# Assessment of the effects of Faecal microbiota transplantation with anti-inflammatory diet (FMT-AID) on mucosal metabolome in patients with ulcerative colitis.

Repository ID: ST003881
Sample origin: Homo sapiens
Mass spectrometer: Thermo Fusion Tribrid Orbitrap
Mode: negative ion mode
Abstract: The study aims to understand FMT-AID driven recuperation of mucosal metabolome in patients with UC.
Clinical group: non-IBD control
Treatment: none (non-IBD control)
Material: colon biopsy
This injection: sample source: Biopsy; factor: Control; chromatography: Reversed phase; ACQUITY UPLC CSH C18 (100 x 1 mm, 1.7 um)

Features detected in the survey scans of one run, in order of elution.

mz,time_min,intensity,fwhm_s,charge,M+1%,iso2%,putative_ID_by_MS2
292.0701,0.70,1.3e6,5,-,-,-,
214.0486,0.70,1.1e6,11,1,7,-,C5H13NO6P-
205.0516,0.70,1.0e6,7,-,-,-,
337.0735,0.70,1.0e6,5,-,-,-,
336.0772,0.70,1.0e6,5,-,-,-,
249.0216,0.70,1.0e6,9,-,-,-,
172.0422,0.70,9.3e5,5,-,-,-,
304.0525,0.70,8.8e5,5,-,-,-,
150.0261,0.70,8.6e5,5,-,-,-,
173.0277,0.70,8.2e5,5,-,-,-,
248.0247,0.70,7.3e5,5,-,-,-,
203.0212,0.70,7.1e5,5,-,-,-,
202.0788,0.70,6.5e5,9,1,19,-,
380.0841,0.70,5.6e5,5,-,-,-,
133.0334,0.70,5.2e5,7,-,-,-,
146.0431,0.70,5.1e5,7,-,-,-,
232.0613,0.70,5.1e5,5,-,-,-,
249.0595,0.70,4.6e5,5,-,-,-,
131.0134,0.70,4.1e5,5,-,-,-,
203.0155,0.70,3.9e5,11,-,-,-,
302.1011,0.70,3.9e5,7,-,-,-,
146.0493,0.70,3.9e5,7,-,-,-,
259.0491,0.70,3.9e5,5,-,-,-,
159.0084,0.70,3.8e5,5,-,-,-,
231.0650,0.70,3.6e5,5,-,-,-,
367.1054,0.70,3.5e5,7,-,-,-,
146.0261,0.70,3.5e5,5,-,-,-,
193.0312,0.70,3.4e5,5,-,-,-,
247.0283,0.70,3.3e5,5,-,-,-,
280.0487,0.70,3.3e5,5,-,-,-,
192.0347,0.70,3.3e5,5,-,-,-,
144.0473,0.70,3.1e5,9,-,-,-,
335.0808,0.70,3.1e5,5,-,-,-,
130.0171,0.70,2.7e5,5,-,-,-,
189.0191,0.70,2.6e5,7,-,-,-,
158.0120,0.70,2.6e5,5,-,-,-,
149.0240,0.70,2.5e5,5,-,-,-,
264.0424,0.70,2.4e5,5,-,-,-,
329.1121,0.70,2.2e5,5,-,-,-,
103.0243,0.70,2.1e5,5,-,-,-,
248.0619,0.70,2.1e5,9,-,-,-,
115.0035,0.70,2.1e5,7,-,-,-,
287.0651,0.70,2.0e5,7,-,-,-,
188.0227,0.70,1.9e5,5,-,-,-,
320.0753,0.70,1.9e5,7,-,-,-,
79.9572,0.70,1.6e5,7,-,-,-,
271.0607,0.70,1.6e5,7,-,-,-,
179.0147,0.70,1.5e5,7,-,-,-,
133.0120,0.70,1.4e5,5,-,-,-,
101.0050,0.70,1.3e5,5,-,-,-,
140.9938,0.73,1.9e6,9,1,14,34,
140.9765,0.73,1.8e6,11,-,-,-,
254.9870,0.73,1.7e6,5,-,-,-,
253.9906,0.73,1.6e6,5,-,-,-,
166.9729,0.73,1.3e6,5,-,-,-,
285.0190,0.73,8.4e5,7,-,-,-,
139.9974,0.73,8.3e5,9,-,-,-,
297.9976,0.73,6.6e5,5,-,-,-,
165.9765,0.73,6.4e5,5,-,-,-,
252.9943,0.73,5.8e5,5,-,-,-,
160.9354,0.73,5.8e5,11,-,-,-,
280.0358,0.73,5.4e5,9,-,-,-,
298.9940,0.73,5.1e5,5,-,-,-,
210.9800,0.73,4.6e5,5,-,-,-,
139.9801,0.73,4.6e5,9,-,-,-,
241.0293,0.73,4.2e5,5,-,-,-,
209.9836,0.73,3.6e5,5,-,-,-,
329.0259,0.73,3.6e5,5,-,-,-,
243.0389,0.73,3.3e5,9,-,-,-,
289.1155,0.73,3.2e5,7,-,-,-,
124.9815,0.73,3.2e5,9,-,-,-,
297.0011,0.73,3.1e5,5,-,-,-,
96.9598,0.73,3.0e5,7,-,-,-,
174.0883,0.73,2.9e5,7,-,-,-,
146.0421,0.73,2.6e5,7,-,-,-,
122.9659,0.73,2.6e5,9,-,-,-,
319.0624,0.73,2.5e5,7,-,-,-,
284.0226,0.73,2.3e5,7,-,-,-,
259.0398,0.73,2.2e5,5,-,-,-,
354.0726,0.73,1.6e5,9,-,-,-,
311.0155,0.73,1.4e5,5,-,-,-,
159.9390,0.73,1.4e5,11,-,-,-,
215.0328,0.76,5.5e6,7,-,-,-,
217.0301,0.76,1.7e6,7,1,18,7,
244.0229,0.76,1.5e6,9,1,5,-,C5H11NO8P-
221.9843,0.76,1.2e6,7,-,-,-,
237.9888,0.76,7.7e5,9,1,13,-,
277.0331,0.76,4.5e5,11,-,-,-,
204.0545,0.76,4.2e5,9,-,-,-,
165.0404,0.76,3.4e5,12,-,-,-,
195.0510,0.76,3.3e5,9,-,-,-,
217.0163,0.76,3.1e5,9,-,-,-,
384.0372,0.76,1.9e5,7,-,-,-,
323.0408,0.76,1.8e5,9,-,-,-,
279.0388,0.76,1.4e5,7,-,-,-,
129.0192,0.79,1.2e6,18,1,5,-,C5H5O4-
377.0857,0.79,1.1e6,9,1,13,29,
130.0621,0.79,1.1e6,5,-,-,-,
256.0595,0.79,8.3e5,9,-,-,-,
439.0860,0.79,7.7e5,11,1,13,8,C12H24O15P-
88.0402,0.79,6.7e5,11,-,-,-,
135.0298,0.79,4.8e5,9,-,-,-,
359.1087,0.79,3.5e5,5,-,-,-,
228.0392,0.79,3.5e5,5,-,-,-,
166.0388,0.79,3.4e5,7,-,-,-,
185.0222,0.79,3.4e5,7,-,-,-,
457.0857,0.79,3.4e5,7,-,-,-,
267.0723,0.79,3.3e5,14,1,10,-,
445.0533,0.79,3.2e5,9,-,-,-,
258.0566,0.79,2.6e5,9,-,-,-,
387.1145,0.79,2.5e5,7,-,-,-,
203.0674,0.79,2.1e5,7,-,-,-,
230.0072,0.79,1.7e5,12,-,-,-,
260.0889,0.79,1.6e5,7,-,-,-,
91.0035,0.82,2.9e6,7,-,-,-,
191.0198,0.82,2.1e6,18,1,6,1,C6H7O7-
147.0298,0.82,1.8e6,18,1,5,-,C5H7O5-
318.0597,0.82,2.1e5,9,-,-,-,
220.9430,0.82,1.9e5,11,-,-,-,
253.0502,0.82,1.5e5,23,-,-,-,
111.0086,0.82,1.3e5,26,-,-,-,
197.8081,0.85,1.3e7,7,1,2,47,
195.8112,0.85,1.0e7,7,-,-,-,
80.9746,0.85,2.6e6,11,-,-,-,
201.8020,0.85,1.3e6,7,-,-,-,
78.9589,0.85,1.3e6,35,-,-,-,
142.9750,0.85,7.8e5,28,-,-,-,
160.8420,0.85,7.2e5,7,-,-,-,
162.8390,0.85,6.9e5,7,-,-,-,
193.8158,0.85,6.1e5,7,-,-,-,
105.0192,0.85,2.8e5,9,-,-,-,
333.0594,0.85,2.4e5,26,1,11,-,
196.8115,0.85,2.2e5,5,-,-,-,
164.8361,0.85,2.0e5,7,-,-,-,
521.9702,0.85,1.9e5,7,-,-,-,
229.9896,0.85,1.8e5,5,-,-,-,
172.8425,0.85,1.7e5,5,-,-,-,
174.8396,0.85,1.6e5,5,-,-,-,
197.0394,0.85,1.5e5,5,-,-,-,
96.9695,0.88,1.0e7,16,-,-,-,H2O4P-
259.0226,0.88,5.4e6,33,1,7,2,
171.0430,0.88,4.2e6,10,1,5,33,
308.0989,0.88,2.7e6,18,1,12,2,C11H18NO9-
425.0809,0.88,1.5e6,7,1,13,8,
209.0303,0.88,1.1e6,19,1,7,-,C6H9O8-
601.1392,0.88,8.7e5,9,1,20,4,
539.1387,0.88,7.5e5,9,1,20,30,
523.0579,0.88,7.4e5,7,-,-,-,
181.0718,0.88,6.0e5,7,-,-,-,
289.0332,0.88,3.7e5,32,1,7,-,
699.1164,0.88,3.1e5,9,1,20,-,
344.0756,0.88,2.2e5,16,1,12,37,
273.0383,0.88,1.7e5,30,-,-,-,
549.1678,0.88,1.6e5,7,-,-,-,
194.9466,0.91,8.1e6,21,1,0,2,
176.9359,0.91,3.0e6,21,-,-,-,
356.9995,0.91,2.6e6,23,1,7,3,C6H15O13P2-
292.9236,0.91,2.6e6,18,-,-,-,
406.0757,0.91,1.1e6,18,1,11,3,C11H21NO13P-
307.0074,0.91,7.0e5,14,1,6,-,C6H12O12P-
168.9907,0.91,5.1e5,35,1,3,-,
390.9005,0.91,1.9e5,18,-,-,-,
504.0529,0.91,1.7e5,16,1,12,-,
519.0525,0.91,1.7e5,21,-,-,-,
401.0575,0.91,1.5e5,9,-,-,-,
568.1291,0.91,1.4e5,14,1,20,-,
80.9746,0.94,2.9e6,32,-,-,-,
132.9462,0.94,2.1e6,26,-,-,-,
134.8945,0.94,1.5e6,26,-,-,-,
178.9516,0.94,1.0e6,21,-,-,-,
288.9968,0.94,7.9e5,18,1,6,-,C6H10O11P-
134.9432,0.94,6.9e5,26,-,-,-,
96.9601,0.94,5.3e5,14,-,-,-,
266.9678,0.94,5.1e5,18,-,-,-,C3H9O10P2-
136.8916,0.94,4.8e5,26,-,-,-,
196.8949,0.94,4.8e5,16,-,-,-,
454.9765,0.94,4.0e5,18,1,8,-,
326.9890,0.94,3.7e5,21,1,5,-,C5H13O12P2-
276.9287,0.94,3.1e5,19,-,-,-,
194.9377,0.94,2.8e5,14,-,-,-,
160.9410,0.94,2.4e5,28,-,-,-,
398.0260,0.94,2.1e5,23,1,10,-,
135.8946,0.94,1.9e5,16,-,-,-,
259.0139,0.94,1.8e5,18,-,-,-,
288.9875,0.94,1.8e5,7,-,-,-,
254.9913,0.94,1.7e5,7,-,-,-,
412.8825,0.94,1.7e5,18,-,-,-,
180.8999,0.94,1.7e5,11,-,-,-,
387.0101,0.94,1.5e5,23,-,-,-,
100.9335,0.94,1.4e5,16,-,-,-,
229.0120,0.96,6.7e5,35,1,6,-,C5H10O8P-
300.0492,0.96,4.4e5,40,1,9,-,
245.0434,0.96,2.3e5,39,1,7,-,
314.9055,0.96,2.2e5,25,-,-,-,
341.0046,0.96,1.4e5,28,-,-,-,
304.0342,0.96,1.4e5,7,-,-,-,
80.9746,0.99,2.9e6,7,-,-,-,
116.9512,0.99,1.4e5,30,-,-,-,
230.9912,1.02,9.3e5,11,1,4,-,C4H8O9P-
82.9718,1.02,5.5e5,44,-,-,-,
110.9851,1.02,3.9e5,39,-,-,-,
96.9600,1.02,3.8e5,18,-,-,-,
393.0441,1.02,2.8e5,16,1,14,-,C10H18O14P-
351.0378,1.02,2.2e5,9,-,-,-,
257.8113,1.02,1.9e5,28,-,-,-,
133.0141,1.05,1.7e7,9,1,0,1,C4H5O5-
275.0218,1.05,1.7e6,9,1,9,-,
115.0035,1.05,1.0e6,14,1,5,-,
270.9862,1.05,8.6e5,16,1,6,-,C6H8O10P-
134.0174,1.05,7.2e5,14,-,-,-,
274.0254,1.05,4.5e5,7,1,8,33,
333.0273,1.05,3.2e5,9,-,-,-,
252.9732,1.05,1.9e5,18,-,-,-,
259.8083,1.05,1.8e5,44,-,-,-,
175.0248,1.08,4.9e6,7,1,7,-,
226.9965,1.08,2.8e6,16,1,7,34,
273.0019,1.08,5.7e5,7,1,6,-,C6H10O10P-
317.0323,1.08,3.7e5,7,-,-,-,
309.0465,1.08,3.4e5,7,-,-,-,C10H13O11-
153.8685,1.08,3.1e5,23,-,-,-,
173.0092,1.08,2.6e5,16,-,-,-,
146.0458,1.08,2.4e5,9,-,-,-,
155.8655,1.08,1.9e5,23,-,-,-,
325.0414,1.08,1.9e5,11,1,12,-,
297.0148,1.08,1.5e5,40,-,-,-,
370.9787,1.08,1.4e5,7,-,-,-,
99.0086,1.08,1.4e5,26,-,-,-,
275.0887,1.11,3.0e5,7,-,-,-,
322.0447,1.14,1.2e6,7,1,9,-,
420.0217,1.14,6.6e5,7,-,-,-,C9H16N3O12P2-
111.0199,1.14,5.8e5,19,1,4,-,
278.0551,1.14,2.4e5,7,-,-,-,
89.0243,1.17,5.8e6,9,-,-,-,
167.0210,1.17,8.9e5,9,1,5,-,
231.0319,1.17,6.8e5,11,1,8,-,
264.9981,1.17,1.9e5,7,-,-,-,
230.0355,1.17,1.7e5,12,1,8,31,
89.0243,1.20,7.3e6,7,-,-,-,
96.9695,1.20,5.7e6,19,-,-,-,H2O4P-
91.0035,1.20,2.9e6,25,-,-,-,
89.0243,1.26,1.1e7,5,1,0,1,
199.0377,1.26,5.8e5,60,1,6,6,
241.8163,1.26,1.8e5,25,-,-,-,
243.8134,1.26,1.8e5,26,-,-,-,
91.0035,1.29,2.5e6,9,-,-,-,
187.0420,1.29,2.1e6,12,1,7,1,
115.0207,1.29,7.6e5,11,1,2,-,
187.0014,1.29,6.1e5,28,1,4,-,C3H8O7P-
186.0456,1.29,5.2e5,11,-,-,-,
161.0262,1.29,3.9e5,11,1,5,-,
197.0221,1.29,2.6e5,48,1,6,-,
114.0243,1.29,1.8e5,11,-,-,-,
89.0243,1.32,1.6e7,9,1,0,1,
90.0276,1.32,4.8e5,16,-,-,-,
213.8893,1.32,4.7e5,14,1,3,68,
146.9830,1.32,1.4e5,28,-,-,-,
96.9600,1.35,3.2e5,7,-,-,-,
154.9282,1.43,3.5e5,39,-,-,-,
216.9285,1.43,2.1e5,48,-,-,-,
420.0217,1.49,2.4e5,19,1,10,-,
306.0767,1.49,2.2e5,14,1,11,-,
322.0448,1.52,7.5e5,34,1,9,2,
174.0408,1.52,4.8e5,20,1,7,-,
89.0243,1.55,7.5e6,5,-,-,-,
96.9695,1.55,4.6e6,12,-,-,-,H2O4P-
89.0243,1.58,7.1e6,7,-,-,-,
135.0311,1.58,2.6e6,9,-,-,-,
96.9600,1.58,3.4e5,18,-,-,-,
91.0035,1.61,3.3e6,14,-,-,-,
116.9284,1.61,6.7e5,58,-,-,-,
197.8081,1.67,4.2e6,34,-,-,-,
91.0035,1.67,3.4e6,9,-,-,-,
89.0243,1.67,3.2e6,9,-,-,-,
183.0160,1.67,3.2e5,21,1,4,-,C5H3N4O4-
167.0210,1.70,2.0e6,14,1,6,1,Uric acid; C5H4N4O3 [M-H]-
80.9746,1.70,1.1e6,20,-,-,-,
116.9284,1.70,6.8e5,11,-,-,-,
91.0035,1.73,3.4e6,11,-,-,-,
135.0311,1.76,8.4e6,11,1,5,-,C5H3N4O-
205.8397,1.76,5.7e5,14,-,-,-,
80.9746,1.79,9.9e5,5,-,-,-,
171.0079,1.79,9.4e5,14,1,6,35,C5H4ClN4O-
128.0352,1.79,5.9e5,7,-,-,-,C5H6NO3-
207.8368,1.79,5.4e5,30,-,-,-,
96.9600,1.79,3.3e5,7,-,-,-,
197.8081,1.82,5.0e6,20,-,-,-,
199.8050,1.82,2.4e6,50,1,2,-,
191.0198,1.82,4.4e5,37,1,7,-,Citric acid; C6H8O7 [M-H]-
92.9279,1.82,1.8e5,21,-,-,-,
209.8339,1.82,1.7e5,30,-,-,-,
91.0035,1.85,3.4e6,9,-,-,-,
195.8112,1.88,4.0e6,50,-,-,-,
96.9694,1.91,4.7e5,37,-,-,-,H2O4P-
193.8157,1.91,2.5e5,51,-,-,-,
128.0352,1.94,4.6e6,14,1,6,1,C5H6NO3-
201.8020,1.94,4.9e5,25,-,-,-,
185.9940,1.94,2.9e5,14,1,5,31,
151.0260,1.97,8.8e5,5,-,-,-,
135.0311,2.00,2.8e6,14,-,-,-,C5H3N4O-
151.0260,2.02,3.6e6,5,-,-,-,
290.8741,2.02,1.6e5,18,-,-,-,
288.8770,2.02,1.5e5,18,-,-,-,
91.0035,2.05,3.8e6,16,-,-,-,
221.8518,2.05,3.1e5,11,-,-,-,
223.8489,2.05,3.1e5,11,1,9,31,
218.8172,2.05,1.3e5,11,-,-,-,
257.8193,2.08,5.0e5,11,-,-,-,
255.8223,2.08,4.9e5,12,-,-,-,
259.8163,2.08,1.7e5,12,-,-,-,
91.0035,2.11,4.0e6,5,-,-,-,
115.0035,2.11,1.3e6,11,1,5,1,
116.9284,2.11,9.7e5,28,-,-,-,
225.0170,2.11,4.3e5,9,1,7,-,
214.9882,2.11,4.1e5,9,1,5,34,
89.0243,2.14,2.5e6,27,-,-,-,C3H5O3-
117.0191,2.14,9.5e5,5,1,7,1,C4H5O4-
91.0035,2.17,4.1e6,5,-,-,-,
115.0035,2.17,1.5e6,21,1,4,1,
117.0192,2.20,1.5e6,9,1,4,1,C4H5O4-
151.0260,2.23,1.1e7,12,1,5,-,
91.0035,2.23,3.6e6,7,-,-,-,
214.0218,2.23,2.1e5,12,1,5,-,C5H4N5O5-
152.0231,2.23,1.6e5,16,1,6,-,
303.0597,2.23,1.5e5,11,1,11,-,
219.0136,2.26,3.1e5,14,1,6,-,
395.0958,2.29,3.3e5,23,1,16,-,
350.1094,2.38,3.9e5,112,-,-,-,C13H20NO10-
180.0666,2.38,2.0e5,18,-,-,-,
372.1049,2.41,3.7e5,12,1,15,-,
248.0541,2.41,2.5e5,18,1,9,-,
359.0733,2.50,5.1e5,23,1,14,2,
360.9982,2.50,2.0e5,28,1,5,-,
189.0404,2.50,2.0e5,14,1,8,-,C7H9O6-
289.0679,2.53,9.9e6,21,1,11,1,
243.0624,2.53,8.5e6,21,1,10,1,
306.0580,2.53,2.3e6,28,1,10,2,
279.0391,2.53,1.5e6,27,1,10,31,
302.0454,2.53,7.9e5,30,1,10,4,
311.0498,2.53,5.9e5,28,1,11,-,
130.0508,2.53,4.4e5,16,1,5,-,C5H8NO3-
374.1206,2.53,3.0e5,11,1,16,-,C14H20N3O9-
341.0392,2.53,2.9e5,23,-,-,-,
341.0298,2.53,2.8e5,23,1,9,-,
357.0553,2.53,1.4e5,30,1,13,-,
91.0035,2.56,3.7e6,9,-,-,-,
112.9855,2.56,5.2e5,35,-,-,-,
333.0941,2.56,2.4e5,27,1,14,-,C12H17N2O9-
319.0784,2.56,1.8e5,23,1,12,-,C11H15N2O9-
91.0035,2.65,4.5e6,9,-,-,-,
112.9854,2.76,7.6e5,16,-,-,-,
89.0242,2.79,2.6e6,28,-,-,-,C3H5O3-
91.0035,2.85,4.7e6,14,-,-,-,
91.0035,2.91,4.9e6,7,-,-,-,
75.0086,2.94,7.9e5,71,1,2,-,
105.0192,2.94,1.6e5,92,-,-,-,C3H5O4-
89.0243,2.97,2.6e6,18,-,-,-,C3H5O3-
116.9284,2.97,1.1e6,18,-,-,-,
96.9599,2.97,5.3e5,300,-,-,-,HO4S-
103.0399,2.97,3.9e5,14,1,5,-,C4H7O3-
207.9312,3.00,2.7e5,76,-,-,-,
75.0086,3.03,7.2e5,12,-,-,-,
91.0035,3.06,4.9e6,18,-,-,-,
112.9855,3.06,8.4e5,28,-,-,-,
611.1451,3.24,3.3e6,14,1,24,7,
633.1270,3.24,4.6e5,16,1,23,8,
338.9889,3.24,2.6e5,85,-,-,-,C6H13O12P2-
91.0035,3.27,5.1e6,14,-,-,-,
112.9854,3.38,8.4e5,20,-,-,-,
89.0243,3.41,2.4e6,12,-,-,-,
383.1145,3.47,3.4e5,18,1,14,4,S-adenosylhomocysteine; C14H20N6O5S [M-H]-
116.9284,3.53,1.1e6,7,-,-,-,
112.9855,3.53,9.7e5,25,-,-,-,
235.9262,3.53,4.7e5,74,-,-,-,
160.9354,3.53,3.2e5,76,-,-,-,
91.0035,3.56,5.0e6,7,-,-,-,
89.0243,3.56,2.5e6,14,-,-,-,C3H5O3-
91.0035,3.62,5.2e6,9,-,-,-,
116.9284,3.62,1.1e6,28,-,-,-,
91.0035,3.71,5.0e6,9,-,-,-,
174.9560,3.71,8.0e5,99,-,-,-,
242.9436,3.71,1.5e5,80,1,6,-,
312.0952,3.77,3.4e6,9,1,12,1,
302.0663,3.77,4.8e5,9,1,11,32,
134.0471,3.77,2.3e5,9,1,5,-,
89.0242,3.80,2.4e6,23,-,-,-,C3H5O3-
329.0853,3.80,3.6e5,11,1,11,-,
112.9854,3.83,9.6e5,14,1,2,-,
320.0625,3.83,8.3e5,55,1,12,-,C11H14NO10-
362.0509,3.83,4.5e5,18,1,11,6,
323.0287,3.83,2.8e5,73,1,10,-,
302.0519,3.83,2.6e5,57,-,-,-,C11H12NO9-
342.0444,3.83,1.4e5,51,-,-,-,C11H13NNaO10-
91.0035,3.86,4.9e6,12,-,-,-,
267.0737,3.92,2.4e7,11,1,11,1,
535.1544,3.92,2.6e6,9,1,21,4,C20H23N8O10-
335.0610,3.92,9.7e5,16,1,12,1,
303.0503,3.92,4.3e5,12,1,10,30,
557.1364,3.92,3.2e5,11,1,21,4,C20H22N8NaO10-
803.2360,3.92,2.0e5,7,1,38,-,
326.0566,3.92,1.9e5,12,1,11,-,
